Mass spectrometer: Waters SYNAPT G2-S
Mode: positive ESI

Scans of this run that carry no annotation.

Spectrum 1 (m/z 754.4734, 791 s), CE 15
+++ (25 to 60%): 748.755, 745.236, 738.458, 737.229, 721.998, 624.894, 470.939 | ++++ (over 60%): 750.360, 747.393, 742.792

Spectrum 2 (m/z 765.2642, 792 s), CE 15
+++ (25 to 60%): 450.522 | ++++ (over 60%): 761.053, 758.902, 755.482, 752.470, 748.356, 746.250, 661.134, 645.405, 590.918

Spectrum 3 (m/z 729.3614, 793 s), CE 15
+++ (25 to 60%): 702.660, 659.023, 658.405, 618.661, 574.346, 573.676, 417.418, 401.855 | ++++ (over 60%): 667.419, 595.366

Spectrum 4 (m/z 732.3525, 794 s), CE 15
+++ (25 to 60%): 729.740, 719.487, 714.051, 711.057, 702.738, 694.841, 616.989, 581.480, 507.148 | ++++ (over 60%): 632.386

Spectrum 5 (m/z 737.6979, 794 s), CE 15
++++ (over 60%): 725.662, 725.543, 716.135, 704.311, 667.372, 603.963, 601.056, 598.877, 499.660, 498.026

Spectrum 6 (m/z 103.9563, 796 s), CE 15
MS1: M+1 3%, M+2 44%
+++ (25 to 60%): 99.885, 96.981, 85.899, 83.051, 54.994, 52.936 | ++++ (over 60%): 87.048, 85.966, 69.960, 59.929

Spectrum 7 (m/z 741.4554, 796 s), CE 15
++++ (over 60%): 735.462, 735.448, 734.592, 731.451, 727.341, 725.062, 713.925, 713.436, 709.778, 648.262

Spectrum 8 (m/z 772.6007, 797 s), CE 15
+++ (25 to 60%): 741.795, 737.461 | ++++ (over 60%): 772.596, 767.694, 766.046, 762.842, 760.009, 757.370, 757.248, 749.921

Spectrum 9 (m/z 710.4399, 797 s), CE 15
+++ (25 to 60%): 704.756, 704.421, 704.338 | ++++ (over 60%): 710.445, 704.711, 703.108, 703.044, 702.134, 701.817, 688.450

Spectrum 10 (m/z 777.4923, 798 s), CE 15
+++ (25 to 60%): 770.579, 769.731, 750.153, 729.804 | ++++ (over 60%): 777.494, 777.481, 770.746, 761.165, 756.753, 716.454

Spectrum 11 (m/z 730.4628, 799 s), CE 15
+++ (25 to 60%): 730.453, 725.286, 724.089, 723.328, 722.244, 718.305, 682.940, 678.820, 665.059 | ++++ (over 60%): 713.853

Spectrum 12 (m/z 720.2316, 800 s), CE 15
++++ (over 60%): 718.731, 716.058, 714.934, 713.183, 712.447, 708.234, 706.145, 702.617, 692.320, 599.080

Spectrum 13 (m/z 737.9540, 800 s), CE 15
++++ (over 60%): 733.867, 733.151, 733.063, 730.346, 730.014, 725.554, 716.273, 704.735, 700.374, 674.233

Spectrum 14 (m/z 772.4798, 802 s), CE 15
+++ (25 to 60%): 770.484, 765.167, 765.040, 754.821, 750.211, 750.113 | ++++ (over 60%): 772.481, 765.608, 765.377, 765.361

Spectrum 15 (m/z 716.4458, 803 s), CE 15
+++ (25 to 60%): 712.406 | ++++ (over 60%): 714.373, 712.012, 710.887, 710.779, 707.115, 689.541, 688.205, 652.539, 367.446

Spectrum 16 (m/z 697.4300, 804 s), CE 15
+++ (25 to 60%): 693.261, 691.751, 687.942, 684.442, 680.984, 678.336, 677.051, 122.924 | ++++ (over 60%): 697.440, 694.938

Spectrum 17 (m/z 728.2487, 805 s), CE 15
++++ (over 60%): 728.248, 726.718, 723.941, 723.850, 721.651, 719.999, 719.118, 713.170, 694.428, 640.393

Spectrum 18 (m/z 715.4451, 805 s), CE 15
++ (5 to 25%): 713.833, 711.435, 711.158, 685.425, 242.927 | +++ (25 to 60%): 713.890, 709.441, 667.325, 133.086 | ++++ (over 60%): 715.447

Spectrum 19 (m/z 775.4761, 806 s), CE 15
+++ (25 to 60%): 758.813 | ++++ (over 60%): 771.710, 769.484, 768.031, 767.926, 767.482, 744.458, 475.290, 213.109, 89.060

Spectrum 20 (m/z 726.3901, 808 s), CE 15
+++ (25 to 60%): 666.473, 590.541, 516.061, 349.790, 157.168, 90.920 | ++++ (over 60%): 504.096, 126.160, 89.060, 56.086

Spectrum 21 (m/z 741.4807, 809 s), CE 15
+++ (25 to 60%): 736.257, 714.110, 676.993, 579.160, 461.906 | ++++ (over 60%): 725.684, 717.397, 690.129, 558.580, 214.917

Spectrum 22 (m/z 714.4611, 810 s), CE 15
+++ (25 to 60%): 708.867, 705.841, 696.303, 662.028, 618.830, 602.846, 458.746, 332.336 | ++++ (over 60%): 517.290, 329.192

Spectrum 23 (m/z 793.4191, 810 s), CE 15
+++ (25 to 60%): 791.489, 788.075, 775.667, 741.831, 734.736, 723.391, 668.965, 592.758 | ++++ (over 60%): 791.179, 503.676

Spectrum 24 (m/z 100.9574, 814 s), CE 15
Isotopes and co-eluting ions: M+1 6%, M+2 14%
++++ (over 60%): 98.420

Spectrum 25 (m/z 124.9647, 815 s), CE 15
++++ (over 60%): 113.273, 84.879

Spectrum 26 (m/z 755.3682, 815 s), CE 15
+++ (25 to 60%): 735.741, 724.156, 601.919, 558.981 | ++++ (over 60%): 722.105, 665.986, 646.929, 537.276, 524.197, 129.103

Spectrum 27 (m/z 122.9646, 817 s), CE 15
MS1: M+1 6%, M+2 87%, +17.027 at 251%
++ (5 to 25%): 86.980, 69.056 | +++ (25 to 60%): 73.912, 71.044, 66.944, 58.943 | ++++ (over 60%): 90.024, 77.914, 76.039, 63.065

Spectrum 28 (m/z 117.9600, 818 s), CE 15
+++ (25 to 60%): 65.077 | ++++ (over 60%): 114.877, 62.967

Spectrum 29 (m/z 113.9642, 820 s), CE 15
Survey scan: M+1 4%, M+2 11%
++ (5 to 25%): 108.123, 99.945, 97.038, 76.993, 72.097, 71.034, 62.016, 53.028 | ++++ (over 60%): 109.978, 52.027

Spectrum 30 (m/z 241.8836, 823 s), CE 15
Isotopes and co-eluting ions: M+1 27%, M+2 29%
++ (5 to 25%): 198.132, 135.868, 99.961 | +++ (25 to 60%): 224.964, 202.854, 199.929, 157.064, 72.938 | ++++ (over 60%): 172.863, 155.860

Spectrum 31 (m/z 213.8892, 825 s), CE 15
++ (5 to 25%): 152.916, 135.086, 132.905, 129.902, 120.957, 96.962, 90.906 | +++ (25 to 60%): 137.873, 97.969 | ++++ (over 60%): 77.882

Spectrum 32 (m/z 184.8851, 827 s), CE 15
+++ (25 to 60%): 162.909, 143.921, 101.964, 101.950, 88.020, 72.938, 71.950, 57.977 | ++++ (over 60%): 166.080, 104.958

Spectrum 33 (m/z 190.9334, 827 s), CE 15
+++ (25 to 60%): 190.935, 175.917, 150.918, 68.942 | ++++ (over 60%): 154.823, 140.049, 129.940, 118.922, 108.052, 107.052

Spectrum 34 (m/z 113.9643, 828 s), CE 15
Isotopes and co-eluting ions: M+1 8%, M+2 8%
+++ (25 to 60%): 111.042, 91.105, 76.052, 62.897, 53.972 | ++++ (over 60%): 97.995, 80.936

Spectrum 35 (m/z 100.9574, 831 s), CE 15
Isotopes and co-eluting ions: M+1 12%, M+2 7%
++++ (over 60%): 88.248, 53.818

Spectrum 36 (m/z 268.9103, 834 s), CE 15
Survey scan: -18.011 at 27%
+++ (25 to 60%): 149.907, 139.867 | ++++ (over 60%): 261.325, 228.895, 205.873, 185.898, 155.862, 140.874, 128.891, 128.871

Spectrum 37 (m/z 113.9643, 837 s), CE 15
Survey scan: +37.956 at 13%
++ (5 to 25%): 75.953 | +++ (25 to 60%): 103.117, 65.956, 65.059, 52.031 | ++++ (over 60%): 96.092

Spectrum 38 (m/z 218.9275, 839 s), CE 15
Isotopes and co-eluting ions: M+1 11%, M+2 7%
+++ (25 to 60%): 151.924, 136.923, 132.946, 97.935, 97.930 | ++++ (over 60%): 217.089, 196.900, 132.903, 118.932, 118.919

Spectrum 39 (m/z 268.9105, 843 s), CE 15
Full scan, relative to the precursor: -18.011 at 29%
+++ (25 to 60%): 212.883, 189.867, 185.903, 182.861, 172.863, 166.884, 155.894, 155.863 | ++++ (over 60%): 210.878, 196.885

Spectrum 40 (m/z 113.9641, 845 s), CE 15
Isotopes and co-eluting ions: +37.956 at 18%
+++ (25 to 60%): 110.064, 91.015, 79.079, 67.088 | ++++ (over 60%): 71.018

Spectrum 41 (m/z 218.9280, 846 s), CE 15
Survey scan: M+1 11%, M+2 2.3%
+++ (25 to 60%): 187.945, 142.063, 135.969, 120.949, 119.880, 116.934 | ++++ (over 60%): 167.922, 151.923, 133.909, 128.913

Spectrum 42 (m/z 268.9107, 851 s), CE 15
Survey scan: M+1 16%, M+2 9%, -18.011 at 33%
+++ (25 to 60%): 198.868, 172.858, 155.856, 144.866, 128.872 | ++++ (over 60%): 229.986, 210.882, 192.879, 156.890, 132.905

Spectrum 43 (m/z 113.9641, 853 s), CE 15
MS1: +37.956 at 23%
+++ (25 to 60%): 100.961, 97.926, 67.964, 51.077 | ++++ (over 60%): 76.918

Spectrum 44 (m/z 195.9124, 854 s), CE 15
+++ (25 to 60%): 156.078, 150.140, 138.964, 132.903, 124.894, 117.935, 89.940, 72.938 | ++++ (over 60%): 180.010, 156.978

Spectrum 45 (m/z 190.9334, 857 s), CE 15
++ (5 to 25%): 168.929, 110.991 | +++ (25 to 60%): 150.915, 148.898, 134.941, 129.071, 109.970, 107.048 | ++++ (over 60%): 142.968, 132.906

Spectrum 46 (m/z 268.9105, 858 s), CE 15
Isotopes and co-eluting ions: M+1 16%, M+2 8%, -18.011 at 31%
+++ (25 to 60%): 205.882, 172.970, 166.097, 156.891, 150.915, 148.923 | ++++ (over 60%): 228.894, 214.887, 210.880, 155.859

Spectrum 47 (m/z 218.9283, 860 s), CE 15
+++ (25 to 60%): 190.999, 133.168, 132.900, 130.910, 122.959, 117.070, 111.895 | ++++ (over 60%): 133.911, 132.907, 120.952

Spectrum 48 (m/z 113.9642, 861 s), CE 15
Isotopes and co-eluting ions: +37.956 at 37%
+++ (25 to 60%): 110.028, 77.885 | ++++ (over 60%): 99.004, 84.968

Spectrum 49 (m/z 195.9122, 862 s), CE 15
+++ (25 to 60%): 185.099, 150.912, 140.958, 137.054, 133.913, 113.965, 113.961, 72.986 | ++++ (over 60%): 168.148, 72.937

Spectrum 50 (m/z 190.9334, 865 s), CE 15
++ (5 to 25%): 152.914, 151.999, 150.919, 140.081, 133.143 | +++ (25 to 60%): 150.964, 150.912, 140.982, 107.049 | ++++ (over 60%): 132.907

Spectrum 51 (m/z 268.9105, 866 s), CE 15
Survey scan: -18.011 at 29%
+++ (25 to 60%): 240.993, 170.098, 164.874 | ++++ (over 60%): 213.090, 210.882, 205.832, 192.870, 183.936, 155.857, 140.872

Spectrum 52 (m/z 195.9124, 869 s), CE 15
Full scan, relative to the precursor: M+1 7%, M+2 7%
+++ (25 to 60%): 164.870, 82.967, 55.004, 51.915 | ++++ (over 60%): 134.868, 131.900, 130.857, 120.953, 109.091, 96.118

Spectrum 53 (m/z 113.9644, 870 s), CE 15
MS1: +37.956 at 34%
+++ (25 to 60%): 113.968, 112.088, 106.470 | ++++ (over 60%): 70.257

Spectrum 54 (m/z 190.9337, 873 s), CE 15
+++ (25 to 60%): 168.926, 153.912, 152.901, 117.060, 114.150, 107.048, 105.076, 94.977, 85.055 | ++++ (over 60%): 132.904

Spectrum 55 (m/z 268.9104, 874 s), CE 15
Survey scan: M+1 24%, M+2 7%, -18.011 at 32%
+++ (25 to 60%): 182.934, 113.963 | ++++ (over 60%): 212.880, 198.927, 194.868, 188.860, 185.884, 138.890, 130.912, 116.934

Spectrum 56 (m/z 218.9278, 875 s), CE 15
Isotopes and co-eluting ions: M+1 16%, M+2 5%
+++ (25 to 60%): 176.067, 147.944, 136.931, 118.920 | ++++ (over 60%): 210.874, 191.940, 151.926, 151.034, 150.913, 132.903

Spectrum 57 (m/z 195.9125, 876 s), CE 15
+++ (25 to 60%): 182.098, 156.927, 62.028 | ++++ (over 60%): 186.020, 182.186, 164.916, 139.966, 131.863, 117.938, 52.927

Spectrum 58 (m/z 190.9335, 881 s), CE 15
++ (5 to 25%): 169.924, 125.996, 90.122 | +++ (25 to 60%): 169.798, 129.907, 126.170, 107.052, 90.000 | ++++ (over 60%): 135.043, 132.904

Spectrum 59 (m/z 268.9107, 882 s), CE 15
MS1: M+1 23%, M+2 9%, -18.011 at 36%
+++ (25 to 60%): 240.837, 184.943, 156.888, 149.905 | ++++ (over 60%): 221.935, 210.901, 210.884, 182.938, 158.096, 128.872

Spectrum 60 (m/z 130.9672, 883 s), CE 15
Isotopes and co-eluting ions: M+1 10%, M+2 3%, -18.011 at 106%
++++ (over 60%): 115.965, 112.955

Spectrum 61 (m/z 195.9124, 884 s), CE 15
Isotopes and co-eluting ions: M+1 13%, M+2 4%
+++ (25 to 60%): 174.040, 147.108, 137.072, 125.026, 123.933, 78.911, 54.079 | ++++ (over 60%): 132.903, 122.972, 118.923

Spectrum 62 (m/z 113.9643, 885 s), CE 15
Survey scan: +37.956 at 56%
+++ (25 to 60%): 111.029, 83.097 | ++++ (over 60%): 110.927, 63.387

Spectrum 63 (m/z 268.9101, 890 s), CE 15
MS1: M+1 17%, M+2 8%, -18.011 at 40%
+++ (25 to 60%): 203.890, 168.090, 161.999 | ++++ (over 60%): 227.086, 225.015, 210.884, 192.873, 167.902, 136.969, 132.903

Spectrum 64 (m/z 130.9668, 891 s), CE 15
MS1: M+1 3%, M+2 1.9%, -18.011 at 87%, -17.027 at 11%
++++ (over 60%): 88.004

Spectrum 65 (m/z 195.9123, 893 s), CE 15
+++ (25 to 60%): 133.915 | ++++ (over 60%): 184.928, 182.977, 182.103, 173.875, 150.110, 135.921, 122.946, 115.036, 96.994

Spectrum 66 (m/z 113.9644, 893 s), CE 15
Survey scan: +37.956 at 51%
+++ (25 to 60%): 92.247 | ++++ (over 60%): 89.077, 54.021

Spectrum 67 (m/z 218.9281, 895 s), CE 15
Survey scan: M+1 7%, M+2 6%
+++ (25 to 60%): 136.926, 120.952 | ++++ (over 60%): 199.834, 199.117, 151.922, 150.912, 136.921, 133.912, 132.904, 131.925

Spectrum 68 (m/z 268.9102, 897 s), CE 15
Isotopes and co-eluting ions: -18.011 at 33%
+++ (25 to 60%): 246.192, 229.900, 213.917, 180.919, 176.200, 155.858, 80.982 | ++++ (over 60%): 210.879, 156.194, 123.954
